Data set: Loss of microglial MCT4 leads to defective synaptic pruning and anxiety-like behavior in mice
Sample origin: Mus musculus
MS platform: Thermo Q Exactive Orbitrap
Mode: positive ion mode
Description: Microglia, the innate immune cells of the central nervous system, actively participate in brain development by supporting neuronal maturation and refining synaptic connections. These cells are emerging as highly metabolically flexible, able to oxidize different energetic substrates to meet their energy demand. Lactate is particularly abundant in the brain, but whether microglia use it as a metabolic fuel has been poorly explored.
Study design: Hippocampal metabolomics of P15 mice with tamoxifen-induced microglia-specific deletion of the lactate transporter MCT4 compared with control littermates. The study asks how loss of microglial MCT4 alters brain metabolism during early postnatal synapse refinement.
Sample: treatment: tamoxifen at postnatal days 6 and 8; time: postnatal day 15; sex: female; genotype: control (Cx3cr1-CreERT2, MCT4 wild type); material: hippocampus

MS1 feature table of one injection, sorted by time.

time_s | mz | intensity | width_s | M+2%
252 | 318.908 | 4.6e4 | 12 | -
252 | 97.040 | 3.7e4 | 9 | -
252 | 68.993 | 4.1e5 | 3 | -
252 | 122.964 | 4.4e4 | 7 | -
253 | 111.537 | 6.4e4 | 3 | -
253 | 155.003 | 3.7e4 | 4 | -
253 | 115.964 | 3.2e5 | 2 | -
253 | 237.955 | 4.5e4 | 4 | -
254 | 391.284 | 3.1e4 | 5 | -
255 | 96.961 | 2.2e5 | 15 | -
255 | 131.011 | 5.3e4 | 2 | -
255 | 141.051 | 4.8e4 | 16 | -
255 | 213.185 | 2.9e4 | 5 | -
255 | 276.897 | 2.5e5 | 24 | -
255 | 133.975 | 9.5e4 | 8 | -
255 | 183.982 | 4.4e4 | 6 | -
255 | 536.165 | 4.3e4 | 13 | -
255 | 67.996 | 3.9e4 | 3 | -
255 | 388.844 | 3.9e4 | 3 | -
255 | 111.081 | 3.7e4 | 5 | -
255 | 122.097 | 3.7e4 | 2 | -
255 | 156.984 | 2.8e4 | 3 | -
255 | 172.153 | 4.4e4 | 44 | -
255 | 184.485 | 3.6e4 | 2 | -
255 | 200.033 | 3.0e4 | 2 | -
256 | 199.001 | 3.4e4 | 7 | -
256 | 123.117 | 3.3e4 | 3 | -
256 | 98.060 | 3.3e4 | 2 | -
256 | 153.033 | 2.9e4 | 3 | -
256 | 326.874 | 5.3e4 | 19 | -
256 | 326.920 | 4.8e4 | 2 | -
256 | 139.112 | 3.7e4 | 6 | -
256 | 169.122 | 3.6e4 | 3 | -
257 | 68.993 | 3.0e5 | 9 | -
257 | 111.537 | 4.5e4 | 5 | -
258 | 154.985 | 1.5e5 | 3 | -
258 | 235.960 | 5.1e4 | 7 | -
258 | 173.079 | 5.0e4 | 8 | -
258 | 118.065 | 3.9e4 | 12 | -
258 | 181.122 | 3.9e4 | 6 | -
258 | 130.050 | 3.4e4 | 5 | -
258 | 125.972 | 3.8e4 | 6 | -
258 | 167.020 | 3.5e4 | 2 | -
258 | 211.132 | 3.2e4 | 5 | -
258 | 138.055 | 2.9e4 | 3 | -
258 | 113.007 | 5.4e4 | 18 | -
258 | 101.509 | 4.5e4 | 3 | -
258 | 111.055 | 4.0e4 | 3 | -
258 | 226.012 | 3.2e4 | 4 | -
259 | 115.028 | 4.2e4 | 4 | -
259 | 151.076 | 3.8e4 | 7 | -
259 | 112.956 | 3.8e4 | 3 | -
259 | 172.997 | 5.0e4 | 10 | -
259 | 123.117 | 4.4e4 | 6 | -
259 | 98.060 | 3.9e4 | 2 | -
259 | 122.096 | 3.7e4 | 5 | -
260 | 102.038 | 1.1e5 | 4 | -
260 | 132.066 | 3.6e4 | 20 | -
260 | 183.986 | 1.2e5 | 8 | -
260 | 113.968 | 8.5e4 | 15 | -
260 | 138.991 | 6.3e4 | 10 | -
260 | 165.994 | 3.8e4 | 6 | -
260 | 119.957 | 3.6e4 | 5 | -
260 | 113.960 | 1.0e5 | 12 | -
260 | 125.972 | 4.4e4 | 3 | -
260 | 103.532 | 3.5e4 | 2 | -
260 | 187.127 | 3.5e4 | 4 | -
261 | 131.976 | 4.5e4 | 3 | -
261 | 196.040 | 4.0e4 | 5 | -
261 | 169.009 | 3.3e4 | 3 | -
261 | 142.027 | 3.5e4 | 10 | -
261 | 220.891 | 3.1e4 | 2 | -
261 | 87.055 | 2.9e4 | 6 | -
262 | 290.913 | 3.2e4 | 2 | -
262 | 116.107 | 3.4e4 | 2 | -
262 | 199.169 | 3.3e4 | 8 | -
263 | 124.087 | 4.1e4 | 17 | -
263 | 269.247 | 2.8e4 | 2 | -
263 | 323.888 | 3.8e4 | 10 | -
263 | 140.982 | 3.2e4 | 3 | -
264 | 213.185 | 4.0e4 | 25 | -
264 | 142.978 | 3.7e4 | 3 | -
264 | 179.107 | 2.7e4 | 3 | -
264 | 110.017 | 1.2e5 | 5 | -
264 | 111.023 | 5.6e4 | 9 | -
264 | 129.953 | 3.8e4 | 6 | -
264 | 138.986 | 3.6e4 | 10 | -
264 | 109.065 | 3.4e4 | 14 | -
264 | 77.001 | 3.0e4 | 6 | -
265 | 112.520 | 4.8e4 | 2 | -
265 | 318.908 | 3.7e4 | 12 | -
265 | 171.138 | 3.0e4 | 10 | -
265 | 127.982 | 2.7e4 | 2 | -
265 | 131.011 | 2.5e4 | 2 | -
265 | 220.935 | 2.1e5 | 7 | -
265 | 255.944 | 1.3e5 | 15 | -
265 | 182.977 | 8.5e4 | 7 | -
265 | 135.003 | 7.2e4 | 12 | -
265 | 97.029 | 3.7e4 | 2 | -
265 | 187.004 | 3.2e4 | 4 | -
265 | 350.893 | 3.2e4 | 5 | -
265 | 70.065 | 3.0e4 | 7 | -
265 | 151.076 | 2.5e4 | 2 | -
266 | 113.960 | 1.2e5 | 16 | -
266 | 182.978 | 8.1e4 | 11 | -
266 | 326.920 | 3.3e4 | 3 | -
267 | 112.520 | 6.0e4 | 3 | -
267 | 102.038 | 5.4e4 | 2 | -
267 | 105.520 | 3.6e4 | 6 | -
267 | 274.901 | 3.3e4 | 3 | -
267 | 102.031 | 8.2e4 | 5 | -
267 | 182.978 | 7.1e4 | 3 | -
267 | 263.899 | 3.9e4 | 4 | -
267 | 130.050 | 3.6e4 | 11 | -
267 | 199.076 | 2.9e4 | 2 | -
268 | 98.961 | 3.4e4 | 8 | -
268 | 127.972 | 3.3e4 | 17 | -
268 | 156.995 | 3.1e4 | 3 | -
268 | 141.965 | 3.3e4 | 7 | -
268 | 225.996 | 3.1e4 | 3 | -
268 | 227.164 | 2.3e4 | 3 | -
268 | 133.975 | 1.0e5 | 22 | -
268 | 382.837 | 4.8e4 | 1 | -
268 | 201.973 | 3.6e4 | 21 | -
268 | 129.952 | 2.9e4 | 3 | -
268 | 173.079 | 2.7e4 | 5 | -
268 | 234.170 | 2.6e4 | 2 | -
269 | 129.066 | 2.7e4 | 16 | -
270 | 153.128 | 3.8e4 | 29 | -
270 | 89.071 | 3.0e4 | 2 | -
270 | 185.154 | 2.8e4 | 5 | -
270 | 110.024 | 7.8e4 | 4 | -
270 | 98.060 | 3.3e4 | 12 | -
270 | 138.055 | 3.3e4 | 6 | -
270 | 197.117 | 3.2e4 | 4 | -
270 | 119.037 | 2.8e4 | 4 | -
270 | 122.019 | 4.2e4 | 41 | -
270 | 235.960 | 2.7e4 | 4 | -
270 | 215.983 | 2.4e4 | 1 | -
271 | 113.960 | 1.2e5 | 4 | -
271 | 182.978 | 6.1e4 | 3 | -
271 | 106.992 | 3.3e4 | 18 | -
271 | 193.123 | 2.8e4 | 3 | -
271 | 125.082 | 2.5e4 | 4 | -
271 | 90.008 | 1.2e5 | 3 | -
271 | 83.063 | 5.0e4 | 10 | -
271 | 109.515 | 2.9e4 | 6 | -
271 | 214.918 | 2.8e4 | 1 | -
272 | 163.965 | 3.2e4 | 4 | -
272 | 269.247 | 2.9e4 | 3 | -
272 | 144.066 | 2.2e4 | 3 | -
272 | 170.981 | 3.2e4 | 2 | -
273 | 100.030 | 3.5e4 | 7 | -
273 | 159.966 | 8.3e4 | 4 | -
274 | 141.965 | 4.0e4 | 6 | -
274 | 90.020 | 3.2e4 | 6 | -
274 | 130.978 | 3.1e4 | 5 | -
274 | 111.055 | 3.1e4 | 9 | -
274 | 69.070 | 3.0e4 | 11 | -
274 | 130.492 | 2.9e4 | 7 | -
274 | 116.966 | 2.7e4 | 3 | -
274 | 145.086 | 3.0e4 | 8 | -
274 | 264.873 | 2.7e4 | 2 | -
274 | 191.935 | 2.7e4 | 8 | -
274 | 213.923 | 2.5e4 | 3 | -
274 | 159.976 | 2.4e4 | 4 | -
274 | 183.986 | 7.6e4 | 5 | -
274 | 131.969 | 3.4e4 | 5 | -
274 | 153.033 | 3.3e4 | 13 | -
274 | 188.979 | 3.1e4 | 2 | -
274 | 163.965 | 2.9e4 | 3 | -
274 | 350.893 | 2.8e4 | 2 | -
275 | 98.517 | 4.5e4 | 7 | -
275 | 87.092 | 4.1e4 | 15 | -
275 | 100.513 | 3.7e4 | 16 | -
275 | 90.530 | 3.6e4 | 10 | -
275 | 98.071 | 2.9e4 | 14 | -
275 | 112.520 | 4.7e4 | 8 | -
275 | 195.100 | 3.9e4 | 8 | -
275 | 184.970 | 2.7e4 | 6 | -
276 | 160.966 | 2.7e4 | 2 | -
276 | 536.165 | 2.4e4 | 4 | -
276 | 90.008 | 9.5e4 | 1 | -
276 | 168.920 | 8.5e4 | 6 | -
276 | 153.956 | 5.0e4 | 32 | -
276 | 141.965 | 4.7e4 | 3 | -
276 | 263.899 | 4.2e4 | 8 | -
276 | 303.884 | 4.1e4 | 11 | -
276 | 131.980 | 4.1e4 | 7 | -
276 | 339.860 | 3.5e4 | 5 | -
276 | 201.991 | 3.3e4 | 5 | -
276 | 140.982 | 3.3e4 | 8 | -
276 | 140.002 | 3.3e4 | 7 | -
276 | 269.921 | 3.2e4 | 6 | -
276 | 231.971 | 3.2e4 | 2 | -
276 | 214.918 | 3.2e4 | 7 | -
276 | 110.009 | 3.0e4 | 7 | -
276 | 145.990 | 2.9e4 | 2 | -
276 | 125.991 | 2.9e4 | 2 | -
276 | 299.913 | 2.9e4 | 8 | -
